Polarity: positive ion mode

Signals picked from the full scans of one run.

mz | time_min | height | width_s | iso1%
289.894 | 18.01 | 4.5e1 | 6 | -
125.972 | 18.01 | 4.2e1 | 3 | -
138.999 | 18.01 | 3.8e1 | 4 | -
363.794 | 18.02 | 1.5e2 | 10 | -
112.967 | 18.02 | 5.4e1 | 3 | -
305.899 | 18.02 | 4.9e1 | 5 | -
247.873 | 18.02 | 4.2e1 | 6 | -
299.900 | 18.03 | 1.1e2 | 5 | -
254.865 | 18.03 | 5.2e1 | 5 | -
453.781 | 18.03 | 4.9e1 | 6 | -
102.017 | 18.03 | 4.6e1 | 23 | -
256.881 | 18.04 | 8.5e1 | 5 | -
199.995 | 18.04 | 3.7e1 | 5 | -
481.732 | 18.05 | 3.6e1 | 2 | -
169.986 | 18.07 | 4.8e1 | 9 | -
112.964 | 18.07 | 4.6e1 | 7 | -
276.905 | 18.12 | 4.8e1 | 6 | -
171.997 | 18.14 | 5.5e1 | 5 | -
263.876 | 18.16 | 4.2e1 | 10 | -
114.971 | 18.24 | 6.0e1 | 13 | -
259.890 | 18.25 | 4.1e1 | 7 | -
145.938 | 18.27 | 5.7e1 | 10 | -
154.995 | 18.30 | 5.8e1 | 6 | -
139.967 | 18.31 | 6.4e1 | 9 | -
117.939 | 18.38 | 4.1e1 | 12 | -
159.972 | 18.40 | 6.1e1 | 15 | -
139.971 | 18.44 | 5.4e1 | 7 | -
117.938 | 18.49 | 4.5e1 | 6 | -
186.963 | 18.56 | 4.5e1 | 23 | -
139.969 | 18.57 | 3.9e1 | 2 | -
145.934 | 18.60 | 3.7e1 | 7 | -
146.943 | 18.74 | 5.9e1 | 44 | -
145.933 | 18.75 | 4.4e1 | 6 | -
158.967 | 18.84 | 9.1e1 | 21 | -
107.955 | 18.89 | 4.6e1 | 37 | -
130.973 | 18.93 | 4.2e1 | 9 | -
142.966 | 18.96 | 3.8e1 | 11 | -
128.956 | 18.98 | 5.4e1 | 14 | -
146.943 | 19.22 | 5.7e1 | 11 | -
163.945 | 19.24 | 3.8e1 | 26 | -
